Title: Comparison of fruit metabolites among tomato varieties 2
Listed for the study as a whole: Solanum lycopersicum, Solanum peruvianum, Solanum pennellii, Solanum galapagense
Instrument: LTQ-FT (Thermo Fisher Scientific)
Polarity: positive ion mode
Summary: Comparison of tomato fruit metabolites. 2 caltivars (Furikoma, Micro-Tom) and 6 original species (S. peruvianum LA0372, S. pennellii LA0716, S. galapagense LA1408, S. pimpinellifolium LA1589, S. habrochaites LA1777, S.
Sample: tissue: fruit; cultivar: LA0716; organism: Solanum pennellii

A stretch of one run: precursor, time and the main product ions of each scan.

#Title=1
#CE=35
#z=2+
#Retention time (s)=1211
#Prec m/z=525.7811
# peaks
201.204 ... 22
213.265 ... 39
217.369 ... 24
245.156 ... 22
285.239 ... 16
303.179 ... 18
337.480 ... 9
343.148 ... 19
344.362 ... 16
345.442 ... 30
359.338 ... 26
363.103 ... 65
369.232 ... 22
386.869 ... 12
461.258 ... 100
493.580 ... 19
494.285 ... 13
507.484 ... 34
508.151 ... 11
509.224 ... 31
511.967 ... 41
//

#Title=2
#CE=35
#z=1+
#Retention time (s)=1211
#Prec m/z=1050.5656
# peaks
414.355 ... 9
432.380 ... 7
576.414 ... 7
594.406 ... 5
1032.559 ... 100
//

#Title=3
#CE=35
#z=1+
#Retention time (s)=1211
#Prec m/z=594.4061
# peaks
576.375 ... 100
577.242 ... 6
//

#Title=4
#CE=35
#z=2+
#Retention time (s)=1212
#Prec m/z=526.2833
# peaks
178.399 ... 13
181.956 ... 24
244.304 ... 18
317.263 ... 27
326.251 ... 21
345.214 ... 41
364.283 ... 34
377.375 ... 11
416.375 ... 19
423.137 ... 33
444.550 ... 14
449.386 ... 11
461.273 ... 20
468.318 ... 12
469.402 ... 22
470.093 ... 9
479.977 ... 41
498.511 ... 37
508.398 ... 84
509.351 ... 45
513.167 ... 42
517.923 ... 100
521.772 ... 15
575.337 ... 17
659.577 ... 19
765.591 ... 20
868.433 ... 38
875.503 ... 75
969.613 ... 22
1023.451 ... 27
1031.929 ... 18
//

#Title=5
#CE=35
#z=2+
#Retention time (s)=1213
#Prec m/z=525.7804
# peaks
175.016 ... 32
204.968 ... 15
207.364 ... 25
286.845 ... 33
293.242 ... 12
319.174 ... 30
361.191 ... 59
363.045 ... 25
364.300 ... 41
381.482 ... 54
404.784 ... 12
408.478 ... 37
435.319 ... 14
437.912 ... 29
454.419 ... 31
455.505 ... 58
468.744 ... 26
476.888 ... 59
479.185 ... 58
489.263 ... 31
496.363 ... 100
498.708 ... 47
503.226 ... 29
504.171 ... 84
507.025 ... 72
508.139 ... 24
512.981 ... 13
659.192 ... 15
1029.393 ... 10
1031.563 ... 27
//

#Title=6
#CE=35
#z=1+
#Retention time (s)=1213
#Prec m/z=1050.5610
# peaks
414.358 ... 9
432.373 ... 3
576.456 ... 7
594.315 ... 4
1032.406 ... 100
//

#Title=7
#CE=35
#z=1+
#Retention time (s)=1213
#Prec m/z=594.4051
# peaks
576.351 ... 100
577.262 ... 6
//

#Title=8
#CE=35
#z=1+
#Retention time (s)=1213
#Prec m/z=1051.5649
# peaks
414.468 ... 3
415.503 ... 6
576.441 ... 3
577.488 ... 6
1032.880 ... 19
1033.528 ... 100
//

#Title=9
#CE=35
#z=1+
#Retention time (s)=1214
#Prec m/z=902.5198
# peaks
884.430 ... 100
885.264 ... 4
//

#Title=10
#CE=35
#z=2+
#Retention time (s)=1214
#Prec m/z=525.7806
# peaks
171.980 ... 11
177.036 ... 9
182.195 ... 21
187.472 ... 9
245.105 ... 44
247.453 ... 15
253.894 ... 8
263.437 ... 7
274.353 ... 11
281.173 ... 73
289.085 ... 18
299.159 ... 9
317.288 ... 11
344.098 ... 100
359.321 ... 18
361.874 ... 9
364.605 ... 10
379.633 ... 12
394.279 ... 13
399.017 ... 7
412.675 ... 15
415.232 ... 17
428.258 ... 11
429.375 ... 32
445.059 ... 11
478.920 ... 8
489.346 ... 25
505.258 ... 36
506.317 ... 15
507.218 ... 42
508.236 ... 31
516.668 ... 34
624.474 ... 27
852.221 ... 10
874.987 ... 9
945.427 ... 12
//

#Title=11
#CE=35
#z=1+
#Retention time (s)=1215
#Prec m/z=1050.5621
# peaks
414.402 ... 8
432.332 ... 3
576.434 ... 6
1032.394 ... 100
//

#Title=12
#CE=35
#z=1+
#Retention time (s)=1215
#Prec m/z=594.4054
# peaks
576.347 ... 100
577.263 ... 5
//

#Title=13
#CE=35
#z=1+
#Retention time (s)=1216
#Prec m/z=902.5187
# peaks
884.422 ... 100
885.222 ... 5
//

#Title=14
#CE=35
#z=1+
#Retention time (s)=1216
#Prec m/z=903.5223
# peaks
885.442 ... 100
886.379 ... 3
//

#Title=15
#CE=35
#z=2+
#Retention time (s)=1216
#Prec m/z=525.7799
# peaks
216.817 ... 13
229.379 ... 22
244.984 ... 52
281.264 ... 29
299.179 ... 31
303.257 ... 17
331.125 ... 13
344.092 ... 70
345.599 ... 17
360.225 ... 14
363.019 ... 31
364.312 ... 25
374.338 ... 29
406.878 ... 48
426.392 ... 22
427.041 ... 18
427.996 ... 29
435.279 ... 30
446.446 ... 13
451.342 ... 26
463.298 ... 32
479.130 ... 20
480.279 ... 12
482.511 ... 17
493.331 ... 14
500.614 ... 26
503.352 ... 20
507.086 ... 100
508.744 ... 13
517.252 ... 32
558.328 ... 16
639.540 ... 16
641.099 ... 18
644.371 ... 21
658.149 ... 13
805.263 ... 18
//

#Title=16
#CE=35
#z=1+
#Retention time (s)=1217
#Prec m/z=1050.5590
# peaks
414.312 ... 7
432.277 ... 4
576.373 ... 7
1032.543 ... 100
//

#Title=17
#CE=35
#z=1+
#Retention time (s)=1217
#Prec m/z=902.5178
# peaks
884.476 ... 100
885.391 ... 4
//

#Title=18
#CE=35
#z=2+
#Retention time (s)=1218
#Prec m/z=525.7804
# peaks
245.190 ... 14
247.247 ... 14
255.469 ... 15
267.259 ... 14
281.240 ... 18
308.194 ... 15
333.199 ... 13
344.068 ... 22
359.680 ... 33
362.353 ... 21
363.306 ... 23
371.376 ... 22
382.118 ... 15
384.413 ... 14
388.736 ... 13
391.123 ... 37
435.355 ... 26
444.770 ... 51
454.299 ... 24
459.655 ... 16
460.751 ... 12
465.469 ... 14
469.185 ... 16
479.171 ... 27
489.230 ... 28
494.227 ... 26
495.856 ... 30
507.226 ... 67
508.309 ... 100
509.320 ... 35
514.111 ... 25
516.244 ... 32
576.556 ... 16
625.675 ... 14
693.394 ... 16
805.548 ... 25
//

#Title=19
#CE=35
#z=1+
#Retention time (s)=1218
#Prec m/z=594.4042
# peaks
576.415 ... 100
577.356 ... 6
//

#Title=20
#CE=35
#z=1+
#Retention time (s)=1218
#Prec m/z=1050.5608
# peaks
414.431 ... 9
432.350 ... 4
576.457 ... 6
594.395 ... 4
1031.816 ... 15
1032.482 ... 100
//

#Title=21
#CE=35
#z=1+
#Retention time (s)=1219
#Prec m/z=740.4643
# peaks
721.581 ... 13
722.455 ... 100
723.421 ... 7
//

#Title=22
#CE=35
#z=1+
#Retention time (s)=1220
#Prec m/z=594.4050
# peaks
435.242 ... 4
576.415 ... 100
577.241 ... 6
//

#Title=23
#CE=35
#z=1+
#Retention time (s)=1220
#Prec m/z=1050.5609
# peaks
414.359 ... 6
576.402 ... 6
1014.349 ... 3
1032.438 ... 100
//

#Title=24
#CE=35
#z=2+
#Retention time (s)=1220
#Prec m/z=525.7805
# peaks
240.354 ... 10
272.222 ... 8
281.127 ... 18
313.236 ... 10
338.189 ... 8
343.015 ... 10
344.128 ... 8
351.286 ... 9
364.396 ... 12
370.795 ... 12
380.515 ... 9
396.028 ... 11
412.526 ... 11
414.370 ... 14
428.120 ... 21
435.178 ... 14
436.166 ... 19
444.203 ... 14
446.159 ... 10
460.707 ... 21
471.509 ... 11
474.000 ... 24
476.272 ... 12
489.120 ... 34
490.247 ... 15
494.242 ... 9
505.662 ... 10
507.201 ... 86
508.898 ... 15
510.207 ... 9
530.112 ... 8
558.138 ... 16
576.324 ... 100
744.659 ... 8
755.412 ... 15
886.643 ... 10
//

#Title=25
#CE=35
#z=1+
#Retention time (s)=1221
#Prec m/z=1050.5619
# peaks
414.386 ... 5
432.447 ... 3
576.461 ... 6
594.462 ... 3
900.558 ... 3
1014.432 ... 3
1032.459 ... 100
//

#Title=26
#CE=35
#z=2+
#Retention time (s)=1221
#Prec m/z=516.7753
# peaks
197.203 ... 11
209.186 ... 9
211.104 ... 12
268.214 ... 10
288.285 ... 7
315.153 ... 13
315.961 ... 39
318.191 ... 11
325.211 ... 32
329.178 ... 9
334.311 ... 13
341.131 ... 8
349.278 ... 12
351.166 ... 8
353.503 ... 8
354.173 ... 18
355.388 ... 20
368.249 ... 18
385.144 ... 13
409.045 ... 10
434.973 ... 41
456.111 ... 26
461.943 ... 51
480.359 ... 38
484.337 ... 9
486.146 ... 11
491.084 ... 25
493.800 ... 13
494.813 ... 15
496.304 ... 10
498.115 ... 100
498.788 ... 8
536.108 ... 69
606.739 ... 16
692.801 ... 21
693.516 ... 8
//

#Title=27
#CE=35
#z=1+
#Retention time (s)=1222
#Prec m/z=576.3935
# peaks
253.243 ... 8
558.400 ... 100
559.314 ... 4
//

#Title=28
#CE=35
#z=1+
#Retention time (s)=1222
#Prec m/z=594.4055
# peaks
435.297 ... 3
576.356 ... 100
577.221 ... 7
//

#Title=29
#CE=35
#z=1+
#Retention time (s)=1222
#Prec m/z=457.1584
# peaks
144.938 ... 15
146.042 ... 9
147.128 ... 7
161.174 ... 27
165.188 ... 23
210.177 ... 46
236.960 ... 17
262.105 ... 26
262.883 ... 9
271.218 ... 100
295.148 ... 36
303.343 ... 12
304.238 ... 9
325.079 ... 43
337.014 ... 18
357.002 ... 7
369.958 ... 54
393.150 ... 37
395.145 ... 41
397.113 ... 30
406.118 ... 31
411.075 ... 71
412.357 ... 31
438.349 ... 33
440.267 ... 45
//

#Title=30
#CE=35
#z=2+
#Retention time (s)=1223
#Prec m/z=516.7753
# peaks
147.398 ... 13
190.173 ... 10
202.368 ... 15
209.376 ... 7
241.187 ... 8
264.165 ... 6
271.194 ... 14
273.333 ... 5
287.872 ... 21
303.104 ... 8
316.008 ... 17
324.489 ... 13
342.511 ... 14
348.060 ... 8
355.510 ... 11
356.121 ... 7
362.374 ... 14
368.299 ... 18
370.237 ... 19
393.448 ... 17
394.124 ... 16
398.334 ... 13
406.355 ... 22
407.470 ... 17
424.177 ... 15
425.658 ... 11
440.820 ... 18
444.428 ... 8
454.124 ... 27
457.027 ... 10
486.227 ... 20
488.776 ... 6
498.076 ... 14
499.158 ... 100
500.210 ... 6
502.080 ... 27
//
